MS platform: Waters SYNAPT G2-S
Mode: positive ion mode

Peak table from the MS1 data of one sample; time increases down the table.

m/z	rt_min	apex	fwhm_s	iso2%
374.340	7.95	1.6e2	18	-
103.956	7.95	1.2e2	8	-
834.243	7.96	3.6e2	15	-
710.210	7.96	3.3e2	8	-
174.885	7.96	3.1e2	4	-
129.101	7.96	1.8e2	14	-
103.075	7.96	1.6e2	29	-
761.213	7.98	2.8e2	6	-
242.283	7.98	1.5e2	19	-
240.231	8.00	2.1e2	16	-
166.106	8.00	1.6e2	6	-
388.389	8.00	1.4e2	28	-
194.154	8.02	3.4e2	8	-
226.180	8.02	3.2e2	18	-
182.081	8.02	2.1e2	14	-
164.092	8.02	2.1e2	5	-
268.296	8.02	2.0e2	10	-
230.246	8.02	1.6e2	31	-
255.134	8.03	2.2e2	16	-
402.095	8.03	2.1e2	8	-
175.133	8.03	1.5e2	15	-
128.071	8.03	1.2e2	14	-
138.054	8.05	4.0e2	25	-
170.128	8.05	3.8e2	7	-
686.191	8.05	2.0e2	12	-
175.118	8.05	1.7e2	8	-
187.124	8.05	1.7e2	12	-
319.129	8.05	1.3e2	15	-
218.186	8.07	3.0e2	6	-
359.123	8.07	2.7e2	12	-
446.135	8.07	2.2e2	7	-
196.879	8.07	1.4e2	6	-
181.108	8.07	1.3e2	12	-
114.067	8.07	1.2e2	10	-
172.106	8.07	1.2e2	9	-
180.103	8.10	2.2e2	22	-
234.180	8.10	2.0e2	7	-
281.088	8.10	1.6e2	7	-
429.237	8.10	1.3e2	11	-
294.173	8.11	2.0e2	14	-
129.139	8.11	1.7e2	8	-
612.180	8.11	1.7e2	18	-
413.267	8.11	1.7e2	9	-
136.062	8.11	1.4e2	28	-
762.214	8.13	2.4e2	6	-
346.308	8.13	1.6e2	12	-
751.228	8.15	2.7e2	16	-
253.154	8.15	2.5e2	6	-
228.086	8.15	1.9e2	8	-
204.153	8.15	1.6e2	14	-
122.081	8.15	1.5e2	29	-
125.071	8.15	1.5e2	36	-
833.243	8.16	4.5e2	20	-
170.092	8.16	3.1e2	26	-
610.187	8.16	2.4e2	7	-
611.182	8.16	2.2e2	24	-
515.541	8.18	3.1e2	11	-
835.240	8.18	2.6e2	9	-
226.178	8.18	2.2e2	6	-
140.001	8.18	1.9e2	7	-
309.164	8.20	3.0e2	21	-
315.082	8.20	1.6e2	4	-
330.317	8.20	1.4e2	7	-
111.092	8.22	4.3e2	5	-
171.150	8.22	2.6e2	16	-
236.149	8.22	1.4e2	7	-
834.241	8.23	3.9e2	7	-
459.474	8.23	2.9e2	13	-
148.086	8.23	1.8e2	8	-
376.358	8.23	1.4e2	51	-
161.979	8.25	3.0e2	8	-
340.902	8.25	2.8e2	22	-
356.874	8.25	1.3e2	3	-
138.056	8.27	3.5e2	7	-
476.792	8.27	3.1e2	13	-
280.095	8.27	2.9e2	29	-
354.864	8.27	1.8e2	8	-
376.351	8.27	1.5e2	11	-
180.976	8.27	1.5e2	7	-
170.081	8.28	2.1e2	7	-
609.379	8.28	1.5e2	10	-
392.241	8.28	1.3e2	6	-
686.192	8.30	2.9e2	12	-
598.835	8.30	2.1e2	12	-
234.907	8.32	3.8e2	31	-
338.889	8.32	2.0e2	11	-
476.825	8.32	1.3e2	7	-
282.963	8.34	2.8e2	7	-
258.279	8.34	2.6e2	8	-
556.784	8.34	2.1e2	7	-
452.842	8.34	2.1e2	9	-
183.989	8.34	1.7e2	6	-
340.865	8.34	1.6e2	18	-
356.837	8.34	1.5e2	6	-
364.966	8.36	4.2e2	18	-
200.998	8.36	3.9e2	7	-
176.961	8.36	3.2e2	13	-
212.091	8.36	2.9e2	8	-
164.091	8.36	2.3e2	8	-
170.130	8.36	1.9e2	8	-
